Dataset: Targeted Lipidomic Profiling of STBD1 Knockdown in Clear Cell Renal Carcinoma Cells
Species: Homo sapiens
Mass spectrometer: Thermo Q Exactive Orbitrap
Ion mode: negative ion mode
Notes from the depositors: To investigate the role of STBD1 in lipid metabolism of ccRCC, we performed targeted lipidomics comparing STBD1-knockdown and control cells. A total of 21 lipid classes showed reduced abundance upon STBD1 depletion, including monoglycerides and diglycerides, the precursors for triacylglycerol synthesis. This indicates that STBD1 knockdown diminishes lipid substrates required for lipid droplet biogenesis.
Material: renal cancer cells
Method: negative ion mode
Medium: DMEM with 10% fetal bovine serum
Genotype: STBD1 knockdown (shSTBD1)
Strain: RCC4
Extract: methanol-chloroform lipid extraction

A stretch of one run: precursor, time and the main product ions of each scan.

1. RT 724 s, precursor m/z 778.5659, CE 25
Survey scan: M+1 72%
+ below 10%: 166.9308 211.2071 345.9230
++ 10-30%: 230.2287 255.2331
+++ 30-70%: 100.9322
++++ above 70% of base peak: 115.9194 158.9747

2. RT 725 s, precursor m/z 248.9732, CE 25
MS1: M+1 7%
+ below 10%: 112.9843
++++ above 70% of base peak: 248.9731

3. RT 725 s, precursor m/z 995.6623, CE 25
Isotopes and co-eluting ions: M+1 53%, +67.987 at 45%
+ below 10%: 380.4438 441.0388 618.9209 746.4384 750.2836 799.6670
++ 10-30%: 180.9731
++++ above 70% of base peak: 112.9843

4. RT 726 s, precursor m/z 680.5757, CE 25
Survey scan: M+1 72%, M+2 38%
++++ above 70% of base peak: 151.9216 206.7820 230.2523 267.2061 299.0183 343.1702 360.9734 369.7561 387.1088

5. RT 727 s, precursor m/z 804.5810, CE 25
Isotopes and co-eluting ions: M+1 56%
+ below 10%: 76.8958 92.9209 96.0209 129.9331 235.0291 637.6806
++ 10-30%: 306.6809
+++ 30-70%: 100.9326 255.2332 281.2487 744.5533
++++ above 70% of base peak: 115.9196 158.9746

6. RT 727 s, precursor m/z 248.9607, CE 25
++++ above 70% of base peak: 112.9843

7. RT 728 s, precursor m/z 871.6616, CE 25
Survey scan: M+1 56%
++ 10-30%: 78.9571 242.9174 561.9655
+++ 30-70%: 168.0424
++++ above 70% of base peak: 811.6697

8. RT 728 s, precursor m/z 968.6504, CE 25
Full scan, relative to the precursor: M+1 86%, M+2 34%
+ below 10%: 80.9437 100.0045 133.1521 322.9895 327.9539 355.4128
++ 10-30%: 112.9840
+++ 30-70%: 100.9322
++++ above 70% of base peak: 115.9195 158.9747

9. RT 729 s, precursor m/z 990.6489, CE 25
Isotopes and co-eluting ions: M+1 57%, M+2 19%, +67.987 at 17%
+ below 10%: 102.9338 180.9722 239.1026 291.1481 306.1108 376.2419 427.9684 461.7256 538.0837 589.8605
++ 10-30%: 174.9543
++++ above 70% of base peak: 112.9844

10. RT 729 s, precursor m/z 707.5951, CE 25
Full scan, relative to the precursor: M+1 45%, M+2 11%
++++ above 70% of base peak: 100.1289 136.1481 137.0977 625.2545

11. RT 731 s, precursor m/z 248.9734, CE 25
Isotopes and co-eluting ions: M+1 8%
+ below 10%: 112.9844
++++ above 70% of base peak: 248.9731

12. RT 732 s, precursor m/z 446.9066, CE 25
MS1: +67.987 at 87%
++ 10-30%: 81.3973 95.6796 97.4821 107.4383 156.9781 200.4480 257.5511 302.5511
+++ 30-70%: 97.4753 242.9433
++++ above 70% of base peak: 174.9555

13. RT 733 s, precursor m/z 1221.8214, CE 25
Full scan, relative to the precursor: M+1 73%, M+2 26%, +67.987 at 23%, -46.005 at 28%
++ 10-30%: 96.9429 109.9226 425.0226
+++ 30-70%: 101.0228 113.0235 124.0125 173.1635 182.9894 314.3243 382.7473 474.4235 651.7509 811.3643 972.7324 1109.2596
++++ above 70% of base peak: 1175.8029

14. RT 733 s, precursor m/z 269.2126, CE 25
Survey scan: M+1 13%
+ below 10%: 84.7255 87.7069 107.8913
++ 10-30%: 97.4753
++++ above 70% of base peak: 269.2119

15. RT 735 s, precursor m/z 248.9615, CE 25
++++ above 70% of base peak: 112.9843

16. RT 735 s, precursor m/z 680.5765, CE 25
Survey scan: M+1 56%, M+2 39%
++++ above 70% of base peak: 88.8688 282.7153 401.3605 671.1057 673.1513

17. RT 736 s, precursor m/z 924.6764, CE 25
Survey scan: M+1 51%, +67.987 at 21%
++++ above 70% of base peak: 112.9843

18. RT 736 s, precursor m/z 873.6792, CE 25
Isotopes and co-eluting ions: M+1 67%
++++ above 70% of base peak: 112.9842 175.9310 179.8583 196.8415 331.2122 456.6711 550.8848 718.1333

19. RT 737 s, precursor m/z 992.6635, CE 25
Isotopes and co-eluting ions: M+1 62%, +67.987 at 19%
+ below 10%: 180.9723
++++ above 70% of base peak: 112.9843

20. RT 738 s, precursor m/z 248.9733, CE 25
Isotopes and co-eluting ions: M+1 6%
+ below 10%: 112.9844
++++ above 70% of base peak: 248.9731

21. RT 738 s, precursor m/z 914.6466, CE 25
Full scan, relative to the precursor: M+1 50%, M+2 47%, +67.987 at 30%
+ below 10%: 84.0443 368.3399 382.3752 451.4073 481.8315
++ 10-30%: 112.9839
++++ above 70% of base peak: 102.9555

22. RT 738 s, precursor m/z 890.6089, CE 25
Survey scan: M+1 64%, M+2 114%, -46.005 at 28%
+ below 10%: 327.2336
++++ above 70% of base peak: 78.9174

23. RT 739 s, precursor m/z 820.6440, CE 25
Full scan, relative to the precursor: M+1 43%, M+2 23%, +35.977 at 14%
++ 10-30%: 142.1765 527.0500 622.6078 791.3651
++++ above 70% of base peak: 820.6503

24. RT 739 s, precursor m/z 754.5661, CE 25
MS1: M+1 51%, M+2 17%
+ below 10%: 230.2368 343.9261 407.4372 432.4978 539.6194 654.3174
++ 10-30%: 157.8128 580.8092 580.8942
+++ 30-70%: 100.9323
++++ above 70% of base peak: 115.9195 158.9746

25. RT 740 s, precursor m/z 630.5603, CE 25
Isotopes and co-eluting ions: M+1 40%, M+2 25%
++++ above 70% of base peak: 187.1498 248.7236 285.0359 301.9470

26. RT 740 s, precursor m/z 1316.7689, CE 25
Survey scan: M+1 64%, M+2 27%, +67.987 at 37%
+ below 10%: 180.9722 230.0307 509.0502 1098.2083
++ 10-30%: 89.0224 101.0228 113.0232 143.0334 161.0449 179.0552 221.0663 405.1002 810.6793
+++ 30-70%: 1134.7877
++++ above 70% of base peak: 112.9843

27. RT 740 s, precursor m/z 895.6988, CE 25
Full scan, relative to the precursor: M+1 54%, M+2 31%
++ 10-30%: 80.9151 92.8802 111.9033 369.4325 766.9298
+++ 30-70%: 84.0073 101.0229 503.0679 810.6770
++++ above 70% of base peak: 83.0231 648.6288

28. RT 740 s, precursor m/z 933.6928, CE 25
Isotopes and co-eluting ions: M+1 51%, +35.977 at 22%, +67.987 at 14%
+ below 10%: 214.0351 257.2169 348.9630 359.2560 372.4191 432.7215 580.8200 734.1998 834.6209
++ 10-30%: 580.8993
++++ above 70% of base peak: 933.6900

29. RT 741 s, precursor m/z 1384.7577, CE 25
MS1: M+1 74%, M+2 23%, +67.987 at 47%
++ 10-30%: 155.9326 173.9700 686.7557 1002.9608 1047.1376
+++ 30-70%: 1134.7731
++++ above 70% of base peak: 112.9842

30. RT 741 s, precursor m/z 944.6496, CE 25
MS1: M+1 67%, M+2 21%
+++ 30-70%: 100.9323
++++ above 70% of base peak: 115.9194 158.9746

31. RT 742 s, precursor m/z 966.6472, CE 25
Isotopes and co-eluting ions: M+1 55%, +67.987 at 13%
+ below 10%: 180.9722
++++ above 70% of base peak: 112.9844

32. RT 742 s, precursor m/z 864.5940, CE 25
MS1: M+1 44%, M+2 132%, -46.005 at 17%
++++ above 70% of base peak: 78.9174

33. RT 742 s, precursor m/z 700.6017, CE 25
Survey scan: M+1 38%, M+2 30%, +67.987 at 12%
+++ 30-70%: 86.0317 89.0684 298.9335 333.2432 631.7728 658.5432 667.9327
++++ above 70% of base peak: 281.2493 580.8446

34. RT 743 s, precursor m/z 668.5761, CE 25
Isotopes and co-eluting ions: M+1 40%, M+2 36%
++++ above 70% of base peak: 103.0616 178.9678 213.7592 400.3475 403.2169 452.9263 529.2410 635.8247

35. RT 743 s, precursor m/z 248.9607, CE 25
++++ above 70% of base peak: 112.9843

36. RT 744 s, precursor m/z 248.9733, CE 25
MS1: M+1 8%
+ below 10%: 112.9843
++++ above 70% of base peak: 248.9731

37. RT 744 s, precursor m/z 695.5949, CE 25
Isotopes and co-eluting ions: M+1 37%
++++ above 70% of base peak: 221.0321 301.8028 409.2834 472.2875

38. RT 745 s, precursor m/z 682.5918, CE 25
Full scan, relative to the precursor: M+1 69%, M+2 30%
++ 10-30%: 121.7727 139.4864 191.6416 219.7361 239.7865 508.4521
+++ 30-70%: 195.7435
++++ above 70% of base peak: 97.4783

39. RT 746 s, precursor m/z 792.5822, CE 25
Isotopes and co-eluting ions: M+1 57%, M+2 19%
+ below 10%: 112.9837 248.9603 316.9485 341.7847 732.5872
++ 10-30%: 255.2329
+++ 30-70%: 100.9323
++++ above 70% of base peak: 115.9195 158.9745

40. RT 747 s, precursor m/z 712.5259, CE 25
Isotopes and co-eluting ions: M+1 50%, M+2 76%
+ below 10%: 97.4739 107.2340 116.6844 134.7423 259.5503 393.6493 516.7150
++ 10-30%: 97.4808
++++ above 70% of base peak: 78.9174

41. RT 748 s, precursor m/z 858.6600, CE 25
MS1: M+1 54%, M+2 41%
++ 10-30%: 112.9836 194.9182 401.8696 597.3253
+++ 30-70%: 119.0326 309.2812 650.6338
++++ above 70% of base peak: 798.6530 858.6537

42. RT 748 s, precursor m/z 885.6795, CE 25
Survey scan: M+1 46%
+++ 30-70%: 84.0865 97.4747 103.5186 125.2084 148.4162 561.7177 687.0411
++++ above 70% of base peak: 97.4801

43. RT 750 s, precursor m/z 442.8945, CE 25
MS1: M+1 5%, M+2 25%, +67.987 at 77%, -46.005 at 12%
++ 10-30%: 112.9835 133.0865 238.9317 307.7152 316.1954 330.1191 344.9320 386.0921
++++ above 70% of base peak: 102.9557

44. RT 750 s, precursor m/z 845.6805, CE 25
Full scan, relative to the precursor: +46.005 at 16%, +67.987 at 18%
++ 10-30%: 78.8845 89.0226 101.0224 152.9947 159.8842 168.9090 282.2537 310.6646 339.3274 340.3313 398.1376 520.9772 637.6240 663.1008 748.9458 799.6680
+++ 30-70%: 281.2506
++++ above 70% of base peak: 785.6555

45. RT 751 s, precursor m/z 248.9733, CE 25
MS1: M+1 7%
+ below 10%: 112.9844
++++ above 70% of base peak: 248.9731

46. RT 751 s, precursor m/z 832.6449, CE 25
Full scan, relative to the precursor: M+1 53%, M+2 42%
+ below 10%: 89.0221 103.9012 399.2855 501.3197 623.8340 691.4447 777.0547
++ 10-30%: 101.0227 283.2637 634.6122 772.5917
+++ 30-70%: 281.2486 796.6621
++++ above 70% of base peak: 832.6440

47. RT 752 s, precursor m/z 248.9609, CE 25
++++ above 70% of base peak: 112.9844

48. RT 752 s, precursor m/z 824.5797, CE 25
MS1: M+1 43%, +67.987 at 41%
+ below 10%: 281.2477 446.3058 580.7972 580.8801
++ 10-30%: 305.2492 337.3111
+++ 30-70%: 756.5916
++++ above 70% of base peak: 309.2802

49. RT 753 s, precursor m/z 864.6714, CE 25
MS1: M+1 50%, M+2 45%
++ 10-30%: 267.9412 397.1461
+++ 30-70%: 89.0225 101.0224 666.6339
++++ above 70% of base peak: 864.6713

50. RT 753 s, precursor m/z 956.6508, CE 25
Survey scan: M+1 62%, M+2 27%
+ below 10%: 112.9843 507.3938 870.6325
+++ 30-70%: 100.9323
++++ above 70% of base peak: 115.9194 158.9746

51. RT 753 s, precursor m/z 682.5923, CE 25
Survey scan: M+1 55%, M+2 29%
+++ 30-70%: 137.0154 143.0833 221.0913 310.8849 427.7968
++++ above 70% of base peak: 636.5958
